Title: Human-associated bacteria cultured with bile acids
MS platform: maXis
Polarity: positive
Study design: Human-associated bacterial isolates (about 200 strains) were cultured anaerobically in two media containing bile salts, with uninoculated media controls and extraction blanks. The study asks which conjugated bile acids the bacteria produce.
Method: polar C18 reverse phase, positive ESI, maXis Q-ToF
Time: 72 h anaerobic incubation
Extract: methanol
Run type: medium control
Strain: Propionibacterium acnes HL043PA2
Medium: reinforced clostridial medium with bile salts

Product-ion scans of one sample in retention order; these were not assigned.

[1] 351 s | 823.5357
368.1874 3
415.2307 3
415.2890 9
427.1931 4
431.2676 23
432.2635 9
437.1952 5
437.2603 21
449.2553 25
449.3072 3
467.2694 5
468.2676 3
479.3029 3
505.2653 3
609.6625 4
618.8839 3
619.3884 4
627.3856 15
627.8976 15
627.9752 3
628.3917 12
823.5311 100

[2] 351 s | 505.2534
109.0989 9
161.1342 10
169.1033 13
183.0405 8
275.2027 10
281.1070 12
397.2548 15
406.1944 16
413.2604 12
416.1481 15
416.2938 17
419.2539 16
422.1464 8
423.1316 11
429.2120 12
431.2509 29
432.2496 10
436.1736 8
437.2640 100
438.2672 14
449.2608 16
503.2234 11

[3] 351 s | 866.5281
80.9466 5
357.2785 5
437.2598 16
438.2625 5
453.1716 5
473.2393 100
474.2419 36
475.2368 48
476.2271 5
505.2530 5
829.5639 5

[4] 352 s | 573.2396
122.1042 6
124.0436 6
134.0458 7
249.1042 6
345.1476 5
357.2820 7
358.2817 5
415.2852 6
431.2569 7
437.2643 100
438.2650 38
439.2527 5
449.9664 7
455.2840 7
494.7583 7
505.2495 8
506.2608 11
515.2897 5
530.1567 8
570.3389 10
571.2093 7
573.2396 19

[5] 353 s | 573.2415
147.0000 8
160.9559 5
168.9332 8
213.0327 5
237.1056 5
241.0596 7
307.1678 7
332.1906 5
361.9836 6
379.2496 5
431.2028 5
431.2525 5
437.1835 6
437.2636 100
438.1950 5
438.2678 43
468.2583 6
477.0950 7
478.2935 6
505.2586 16
531.2357 6
573.2347 6

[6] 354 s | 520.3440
86.0953 13
128.9537 16
184.0728 91
237.1126 12
250.9396 13
299.8972 10
395.2298 23
395.8598 11
413.2368 21
414.2368 13
419.0745 10
431.2453 94
432.2465 23
437.2634 29
438.2753 14
449.2569 100
450.2657 36
463.3082 13
467.2737 43
468.2745 19
477.2506 13
490.2925 10

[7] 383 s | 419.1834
90.9786 8
105.0349 7
119.0842 9
128.9522 10
145.0928 7
146.9780 10
150.1399 13
164.8940 8
164.9138 6
216.9218 6
236.1320 7
297.1812 8
321.1432 9
321.7785 6
330.1839 8
376.2921 8
377.2338 7
378.2020 6
388.8306 8
391.2163 8
417.3535 6
419.1833 100

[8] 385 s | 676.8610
90.9763 25
114.0913 12
128.9545 17
167.1455 12
177.0103 9
195.1355 8
200.9520 100
201.9531 11
215.1058 8
266.9679 11
321.3124 9
336.9291 53
338.3418 21
358.8528 10
404.9205 13
446.3956 9
462.3431 12
493.0345 8
496.1987 9
512.8114 9
602.5723 10
639.4834 10

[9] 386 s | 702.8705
90.9745 7
158.9646 31
176.9740 8
224.1249 7
226.9547 100
227.9551 11
292.9046 12
304.9134 11
323.8634 7
345.8766 7
361.3280 23
362.9213 19
365.1503 16
375.0208 7
390.8692 12
451.1282 7
453.2131 7
500.8885 8
563.4567 7
699.5464 7
700.4294 8
702.8676 13

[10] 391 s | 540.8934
128.9519 11
135.0030 8
158.9679 12
200.9542 100
202.9540 7
218.1154 7
226.8809 9
244.1011 7
256.2637 9
257.2686 7
262.9627 7
283.2625 8
294.8524 11
303.1513 10
311.2919 9
336.9294 24
337.1349 8
401.2498 8
404.3608 11
437.2263 7
503.1604 7
527.2128 8

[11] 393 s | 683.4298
128.9548 18
163.0290 9
165.0970 10
177.1180 8
200.9561 10
205.0446 9
216.9481 8
226.9409 9
263.1524 8
310.9252 16
340.7514 9
345.2287 16
346.7837 12
352.9219 9
355.2604 15
391.9715 10
412.0999 9
488.8919 8
547.0952 8
598.3356 9
624.8984 11
683.4350 100

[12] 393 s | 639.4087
154.0628 13
158.9638 15
184.8873 7
200.1070 8
200.9542 25
216.9305 8
226.9487 13
230.9648 8
232.9123 9
236.1599 9
242.9393 7
264.9267 14
301.1410 8
302.2057 8
323.1273 8
326.9192 10
344.8334 8
354.3730 9
364.8839 7
608.3730 9
637.4199 11
639.4075 100

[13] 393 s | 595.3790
90.9761 14
158.9651 7
184.8859 6
190.9363 11
200.9599 9
208.1684 7
213.0620 9
216.9284 7
223.1039 6
252.8802 7
256.9146 6
296.2365 7
297.1976 7
302.8571 6
320.8674 16
342.7907 6
398.1466 6
409.8365 7
417.1490 8
459.3560 9
465.2526 9
595.3849 100

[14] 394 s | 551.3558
123.1214 11
140.9597 11
158.9688 8
162.1017 9
172.9593 9
184.0697 8
200.9542 8
213.0148 8
218.0709 8
253.1085 11
256.2649 9
263.9063 9
269.2214 8
311.2961 15
345.2351 10
347.2558 10
433.2852 8
438.2813 10
465.2432 14
476.2657 8
549.3342 8
551.3545 100

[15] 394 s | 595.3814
123.0796 11
149.0194 11
158.9640 13
184.8886 28
200.9487 34
215.0917 12
225.0079 10
237.0820 14
252.8659 13
266.8545 10
276.0266 13
295.1543 12
312.3374 11
313.2467 15
313.3446 18
340.3805 12
409.1104 11
515.1893 12
533.3755 12
534.2960 14
592.8703 10
595.3802 100

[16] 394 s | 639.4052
102.1304 11
142.0586 8
158.9669 10
185.8860 8
200.9530 20
226.9528 7
231.0428 7
233.9035 7
281.0880 12
283.2553 7
308.1857 8
311.2905 14
346.7860 12
362.9251 7
420.9463 8
569.3212 9
619.0753 7
623.0561 7
634.1499 11
637.4643 7
637.5600 8
639.4044 100

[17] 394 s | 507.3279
121.0282 7
144.9310 11
181.0850 6
184.8895 22
186.8822 11
203.1083 11
230.1171 9
254.2604 12
283.2648 19
283.8599 12
295.1530 12
310.8433 8
311.1767 9
319.1466 10
346.7869 9
377.1930 8
437.1867 9
438.1960 10
457.2031 8
505.3749 13
507.3323 100

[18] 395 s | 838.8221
158.9650 54
216.9204 10
224.8896 8
226.9535 100
227.9554 16
242.9340 9
254.8997 9
294.9387 8
300.8952 7
356.1357 8
357.1491 7
362.9251 70
414.7766 11
430.9188 31
465.2173 8
500.7666 8
504.9121 9
562.8196 8
568.8223 9
573.2609 12
626.8688 8
663.0782 8

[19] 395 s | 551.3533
155.0658 9
168.0010 9
184.8901 26
188.0354 10
190.9444 13
200.9562 10
264.0900 12
270.2051 12
271.1574 11
312.3320 9
328.1629 10
335.2097 10
336.2793 10
356.2100 10
389.1901 11
437.2611 17
440.3058 9
465.2641 9
494.3535 14
504.2273 11
549.4901 9
551.3572 100

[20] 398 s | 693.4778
90.9776 17
128.9530 7
158.9605 16
176.0677 12
192.9859 8
200.9491 14
216.9274 12
218.9197 11
226.9561 28
284.9071 8
290.8633 9
295.8575 10
345.2168 10
360.3341 10
371.1858 9
423.1063 7
430.9019 7
564.9371 9
570.4855 7
649.5513 7
691.1345 8
693.4750 100

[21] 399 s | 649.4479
140.9669 11
151.1435 9
184.8954 13
200.9539 23
226.9538 9
239.0942 9
252.8908 8
294.8777 10
296.9877 9
310.2283 9
311.2611 15
330.9075 7
333.1802 8
343.2233 8
345.2097 10
353.1549 7
377.2459 18
381.1905 7
394.8976 9
422.7799 11
461.0372 7
649.4493 100

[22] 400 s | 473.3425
82.9486 4
106.0721 5
124.9428 5
128.9561 6
184.8913 5
200.9525 28
209.0121 3
344.8120 4
353.8628 5
402.0809 3
419.1830 4
433.1891 6
471.3162 4
473.3476 100

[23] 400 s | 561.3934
90.9780 61
148.0359 50
158.9650 64
184.8919 62
209.1540 66
250.1028 62
287.1977 55
299.3074 71
310.8363 45
343.2379 52
355.1185 77
357.2078 61
415.9695 45
488.8901 61
492.3354 37
505.3128 36
513.2601 100
558.3745 54
558.4432 89

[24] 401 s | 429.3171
90.9783 46
120.0410 6
123.0823 9
128.9538 6
158.9638 100
184.8889 6
226.9504 23
237.1683 5
255.1635 7
268.8180 6
319.0904 8
341.1339 6
426.4624 7
429.3210 48

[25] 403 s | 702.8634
90.9787 8
158.9648 15
200.9536 9
224.8815 4
226.8842 10
226.9523 100
294.9397 6
300.9098 4
352.9088 4
357.2766 5
360.2062 4
362.9285 7
368.9175 7
390.1511 6
425.7705 5
446.2289 6
452.8109 5
474.3281 7
488.3770 6
656.8783 7
692.1758 5

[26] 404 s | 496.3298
90.9766 56
158.9637 76
159.9755 7
174.9560 6
176.1100 6
197.1564 5
202.9012 7
224.8834 6
226.8787 5
226.9522 100
262.8442 5
294.9476 10
321.2077 8
357.1661 6
409.2077 6
433.2717 5
464.2572 6
493.2513 12
493.2820 12
494.2747 5
494.4366 5
496.3305 47

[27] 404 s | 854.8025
90.9755 8
174.9533 13
200.9534 17
216.9274 10
226.9522 45
262.2265 10
310.9273 80
320.8709 11
330.9125 13
352.8991 10
362.9250 20
378.9147 100
379.9158 8
381.1851 9
414.2651 10
446.9004 37
493.2431 10
514.8842 28
581.1812 10
582.8713 13
819.9762 11
851.1348 8

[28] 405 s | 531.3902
120.0783 7
120.9846 7
148.9539 7
158.9650 15
184.8891 16
200.9512 13
201.9584 8
215.0872 9
224.8846 7
226.9508 8
256.2646 7
260.0107 7
294.8603 6
301.1924 9
308.2392 8
324.0487 9
409.2281 12
416.2049 9
496.3390 8
497.8397 10
529.3669 8
531.3842 100

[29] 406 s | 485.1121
80.9500 14
88.0730 13
90.9764 16
128.9571 28
161.0096 12
175.1339 13
200.9501 17
211.0344 14
213.1458 20
215.1809 15
226.2477 15
228.2267 14
255.2424 16
256.2626 26
283.2638 22
284.2711 13
296.3198 19
311.2980 13
437.2726 22
438.2606 12
483.3746 21
485.1151 100

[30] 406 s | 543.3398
90.9767 8
158.9660 15
184.8918 9
200.9520 100
205.0647 6
226.8848 12
250.8879 6
252.8737 12
256.2655 36
283.2657 10
311.2950 27
312.2964 7
320.8646 10
407.2392 46
407.2804 6
408.2403 11
441.3239 8
487.2891 6
540.5329 12
540.8501 5
541.5320 10
543.3397 40
